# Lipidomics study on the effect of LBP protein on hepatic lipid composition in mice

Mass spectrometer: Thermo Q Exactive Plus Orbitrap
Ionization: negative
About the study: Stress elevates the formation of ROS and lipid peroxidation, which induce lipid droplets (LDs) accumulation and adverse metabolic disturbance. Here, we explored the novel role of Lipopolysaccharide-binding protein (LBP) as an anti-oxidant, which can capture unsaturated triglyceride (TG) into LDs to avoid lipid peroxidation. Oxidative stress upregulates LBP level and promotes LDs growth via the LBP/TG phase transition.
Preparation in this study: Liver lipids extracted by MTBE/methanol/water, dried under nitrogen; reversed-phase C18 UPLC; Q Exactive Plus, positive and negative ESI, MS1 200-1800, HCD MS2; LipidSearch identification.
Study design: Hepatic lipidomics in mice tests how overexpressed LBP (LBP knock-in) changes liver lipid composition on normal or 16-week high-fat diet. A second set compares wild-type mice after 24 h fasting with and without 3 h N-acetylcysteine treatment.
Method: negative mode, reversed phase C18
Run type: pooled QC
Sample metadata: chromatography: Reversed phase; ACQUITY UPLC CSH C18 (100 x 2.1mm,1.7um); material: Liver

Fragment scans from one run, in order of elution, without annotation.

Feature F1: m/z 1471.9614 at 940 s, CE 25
strong (>30%): 279.2328 1471.9609
medium (5-30%): 78.9577 152.9950 281.2483 415.2256 853.4407 855.4571
weak (<5%): 280.2356 415.2834 417.2410 591.2113 695.4733 719.4649 854.4427 1169.7325 1207.7252 1209.7120

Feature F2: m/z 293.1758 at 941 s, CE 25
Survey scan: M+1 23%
strong (>30%): 221.1543 236.1051 293.1779
medium (5-30%): 193.1593 220.1464 249.1864
weak (<5%): 192.1153 221.1295 236.0774

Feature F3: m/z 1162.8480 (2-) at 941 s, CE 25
strong (>30%): 279.2330 281.2482
medium (5-30%): 152.9950 280.2359 282.2520 301.2167 415.2258 724.4848 724.9944 1169.7415
weak (<5%): 106.7256 115.7368 307.2645 416.2314 645.6155 1170.7511 1675.8951

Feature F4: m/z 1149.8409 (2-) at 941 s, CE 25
strong (>30%): 279.2330 281.2497
medium (5-30%): 90.3457 141.0655 152.9942 167.4444 253.2180 280.2368 415.2287 712.0068 724.4821 724.9838 1082.4960 1937.4264

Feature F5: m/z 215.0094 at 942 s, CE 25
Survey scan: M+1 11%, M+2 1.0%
strong (>30%): 215.0093
weak (<5%): 214.9596 215.1278

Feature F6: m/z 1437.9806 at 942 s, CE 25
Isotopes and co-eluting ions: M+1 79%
strong (>30%): 152.9952 267.2332 279.2328 415.2234 1437.9761
medium (5-30%): 78.9579 182.9509 281.2482 301.2296 403.2253 433.2353 615.2501 683.4654 685.4829 695.4515 697.4813 957.4456

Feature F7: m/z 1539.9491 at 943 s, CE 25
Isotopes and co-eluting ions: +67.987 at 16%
strong (>30%): 279.2334 1472.9868
medium (5-30%): 83.7815 85.5778 98.2727 110.9414 126.2266 167.6730 206.4186 229.7357 232.3820 241.8730 708.3781 709.8091 925.3740 1253.6538 1281.6162

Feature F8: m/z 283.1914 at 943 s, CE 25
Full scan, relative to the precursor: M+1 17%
strong (>30%): 283.1935
medium (5-30%): 112.0723 154.0523 168.0471 197.2330 221.1903 239.2020 265.1813

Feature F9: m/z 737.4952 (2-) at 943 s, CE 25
strong (>30%): 279.2328 307.2642
medium (5-30%): 125.0962 152.9950 255.2334 280.2363 281.2482 301.2180 303.2325 305.2487 308.2666 415.2253 416.2291
weak (<5%): 282.2530 306.2519 417.2396 606.3785

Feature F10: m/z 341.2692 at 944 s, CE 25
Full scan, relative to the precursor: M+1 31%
strong (>30%): 75.0077 281.0896 297.2438 301.2307
medium (5-30%): 276.2324 283.2645 341.2721

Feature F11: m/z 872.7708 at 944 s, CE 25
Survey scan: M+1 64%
strong (>30%): 279.2343
medium (5-30%): 110.9406 301.2339 526.8976 563.5275 716.0267

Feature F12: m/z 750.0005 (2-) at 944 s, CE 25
strong (>30%): 279.2334 303.2311 305.2483 307.2649 704.6898
medium (5-30%): 98.0055 98.2722 110.0225 110.9445 112.9400 206.6592 231.3212 281.2475 301.2129 415.2245 419.4414 741.4495 806.0402 912.1888

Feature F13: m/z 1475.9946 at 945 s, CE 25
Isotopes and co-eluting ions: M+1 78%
strong (>30%): 152.9950 279.2328 415.2257 1475.9937
medium (5-30%): 78.9579 280.2370 281.2485 305.2485 307.2642 433.2362 695.4662 697.4838 721.4811 723.4963
weak (<5%): 96.9681 301.2343 416.2287 417.2397 441.2418 443.2574 831.4607 856.4641 857.4727

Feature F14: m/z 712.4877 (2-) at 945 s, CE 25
strong (>30%): 279.2328 281.2484
medium (5-30%): 152.9949 253.2174 255.2325 280.2367 282.2515 389.2111 391.2248 415.2255 417.2399
weak (<5%): 78.6703 113.3860 119.1081 168.9218 173.7737 197.2238 229.8207 254.2208 416.2297 534.6995

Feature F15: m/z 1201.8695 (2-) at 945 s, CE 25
strong (>30%): 279.2327 281.2484 415.2254
medium (5-30%): 152.9956 280.2368 282.2509 301.2092 305.2471 307.2639 416.2261 417.2386 725.4926 725.9954 726.4933 1170.7222
weak (<5%): 98.2759 150.4488 163.8199 181.7626 203.5057 216.6754 255.2319 403.5948 559.4429 593.3700 724.9828 737.4891 738.5016 753.5060 1028.2051 1107.3802 1297.2576

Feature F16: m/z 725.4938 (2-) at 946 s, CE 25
strong (>30%): 279.2329 281.2484
medium (5-30%): 152.9950 280.2362 282.2519 415.2256 417.2407 593.3732 725.4944
weak (<5%): 416.2291 593.8757 753.5084 1169.7390 1170.7356

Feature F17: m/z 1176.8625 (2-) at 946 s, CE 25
strong (>30%): 279.2328 281.2484
medium (5-30%): 152.9950 280.2356 282.2514 415.2252 416.2303 417.2415 725.4960 725.9944 726.4913
weak (<5%): 230.3694 253.2169 307.2639 593.3681 593.8777 594.3774 713.4868 724.9876 753.5061 1169.7411 1170.7579 1171.7671

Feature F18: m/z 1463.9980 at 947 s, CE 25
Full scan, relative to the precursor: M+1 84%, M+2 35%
strong (>30%): 279.2331 415.2248
medium (5-30%): 78.9580 110.9410 152.9954 239.0314 276.7486 281.2507 295.2638 301.2051 301.2386 401.3831 433.2368 695.4678 711.4957 1116.3309 1396.0546 1463.9905

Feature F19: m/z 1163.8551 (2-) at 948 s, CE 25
strong (>30%): 279.2328 281.2487
medium (5-30%): 152.9950 253.2163 255.2334 280.2362 282.2523 415.2261 416.2288 417.2427 712.4888 712.9868 725.5012 725.9997
weak (<5%): 77.6258 78.6686 88.8113 99.0345 155.7647 197.2259 227.1427 229.3464 350.6377 391.2248 513.3261 593.3843 753.5138 806.3091 1169.7454 2125.6155 2253.8857 2317.3484

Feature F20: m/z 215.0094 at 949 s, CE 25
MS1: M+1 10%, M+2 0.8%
strong (>30%): 215.0093
weak (<5%): 214.9601 215.0481 215.0578 215.1282

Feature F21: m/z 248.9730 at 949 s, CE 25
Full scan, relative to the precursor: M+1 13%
strong (>30%): 248.9729
weak (<5%): 248.9112 249.0342 249.1504

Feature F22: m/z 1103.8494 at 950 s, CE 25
strong (>30%): 279.2327 823.6142 1103.8525
medium (5-30%): 190.0243 301.2151 403.3564 662.7627

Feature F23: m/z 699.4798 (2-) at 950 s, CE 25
strong (>30%): 255.2321 279.2343 281.2480 301.2129
medium (5-30%): 87.4094 98.2666 118.9118 126.2215 127.8073 152.9952 202.7379 282.5532 612.1502 1059.8395 1084.2627 1298.6882

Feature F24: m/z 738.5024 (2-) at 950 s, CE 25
strong (>30%): 279.2328 281.2484 307.2640 415.2250
medium (5-30%): 152.9949 280.2365 282.2524 303.2320 308.2680 309.2796 417.2396 738.5028
weak (<5%): 255.2318 305.2482 307.2237 310.2848 416.2302 443.2565 606.3745 1195.7712 1197.7571

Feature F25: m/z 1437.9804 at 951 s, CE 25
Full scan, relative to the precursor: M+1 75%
strong (>30%): 152.9950 279.2324 301.2248 1437.9749
medium (5-30%): 110.9414 121.1115 127.0397 341.9588 401.6553 415.2241 611.6182 866.1938

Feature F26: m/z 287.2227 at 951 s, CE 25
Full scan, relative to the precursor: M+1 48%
strong (>30%): 287.2219
medium (5-30%): 77.8901 85.6553 110.9347 126.2164 212.5113

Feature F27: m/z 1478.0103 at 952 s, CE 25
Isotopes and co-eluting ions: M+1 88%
strong (>30%): 152.9950 279.2329 415.2257 1478.0096
medium (5-30%): 78.9579 281.2484 307.2643 417.2408 433.2358 695.4665 697.4816 723.4973 725.5131
weak (<5%): 96.9684 280.2371 301.2251 305.2487 309.2787 443.2591 753.5093 779.5204 859.4862

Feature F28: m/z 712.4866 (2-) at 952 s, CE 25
strong (>30%): 255.2328 279.2329 281.2484
medium (5-30%): 152.9949 253.2169 280.2371 282.2520 389.2099 391.2260 415.2248 417.2426 712.4894
weak (<5%): 98.2732 254.2198 416.2280 447.1237 580.3597 581.3737 1143.7208 1144.7426 1145.7449

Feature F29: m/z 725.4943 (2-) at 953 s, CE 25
strong (>30%): 279.2329 281.2484
medium (5-30%): 152.9950 280.2362 282.2517 415.2257 416.2291 417.2409 725.4939
weak (<5%): 283.2639 593.3723 593.8705 753.5052 1169.7454 1170.7391

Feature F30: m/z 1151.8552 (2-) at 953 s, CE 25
strong (>30%): 279.2330 281.2482
medium (5-30%): 152.9954 228.9368 253.2171 255.2328 280.2367 282.2521 391.2245 415.2252 416.2290 417.2430 712.4873 712.9870 713.4897 725.9927
weak (<5%): 75.5735 81.4184 87.6563 107.5253 119.0329 126.2284 145.3955 183.0575 193.0893 256.2343 380.2003 389.2119 865.3676 1270.1088 2246.3069

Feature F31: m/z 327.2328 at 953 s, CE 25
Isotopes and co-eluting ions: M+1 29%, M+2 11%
strong (>30%): 283.2430 327.2279
medium (5-30%): 136.8184 206.1328 229.1942 301.2422

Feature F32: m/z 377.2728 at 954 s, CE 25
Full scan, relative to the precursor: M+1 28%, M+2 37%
strong (>30%): 77.7361 150.5446 219.6878 228.7618 237.4673 275.8903 336.5593 360.8222 375.5580

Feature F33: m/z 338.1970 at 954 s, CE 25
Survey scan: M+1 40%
strong (>30%): 80.2951 93.2993 157.7500 231.3177 241.0186 291.3901

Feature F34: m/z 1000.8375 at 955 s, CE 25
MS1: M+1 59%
strong (>30%): 255.2315 283.2432 301.2270 327.2324
medium (5-30%): 110.9415 126.8371 150.8540 215.2476 387.1031 496.9814 587.6320 816.7450

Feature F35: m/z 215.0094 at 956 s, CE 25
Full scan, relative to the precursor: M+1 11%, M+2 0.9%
strong (>30%): 215.0093
weak (<5%): 154.9457

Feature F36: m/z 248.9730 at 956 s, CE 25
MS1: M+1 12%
strong (>30%): 248.9729
weak (<5%): 99.9245

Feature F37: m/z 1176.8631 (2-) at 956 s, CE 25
strong (>30%): 279.2328 281.2484
medium (5-30%): 152.9951 255.2325 280.2358 282.2517 301.2187 415.2257 416.2297 417.2408 593.8739 725.4932 725.9947 726.4917
weak (<5%): 253.2169 281.2852 283.2607 307.2620 593.3731 712.9884 724.9901 1169.7347 1170.7411

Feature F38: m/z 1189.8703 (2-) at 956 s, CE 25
strong (>30%): 279.2328 281.2484
medium (5-30%): 152.9949 280.2361 282.2518 307.2644 415.2254 416.2310 417.2412 725.4948 725.9954 738.4982 739.0039
weak (<5%): 281.2122 283.2628 308.2670 309.2799 418.2456 593.3707 593.8688 594.3730 726.4974 739.5068 1169.7336 1170.7440

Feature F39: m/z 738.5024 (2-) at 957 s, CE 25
strong (>30%): 279.2328 281.2484 307.2641
medium (5-30%): 152.9946 280.2365 303.2336 305.2496 308.2675 309.2809 415.2246 416.2292 417.2395 738.5048
weak (<5%): 255.2330 282.2513 307.2234 443.2575 1169.7489 1197.7671

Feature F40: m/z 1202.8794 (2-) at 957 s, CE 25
strong (>30%): 279.2330 281.2485 307.2643
medium (5-30%): 152.9952 279.1984 280.2364 282.2518 301.2098 301.2448 305.2489 308.2681 309.2813 415.2246 416.2335 417.2427 738.5026 738.9966
weak (<5%): 97.0578 180.9629 188.2937 197.2022 283.2617 383.1529 443.2599 600.8382 645.8995 700.0368 1035.2075 1266.4689 2335.2883
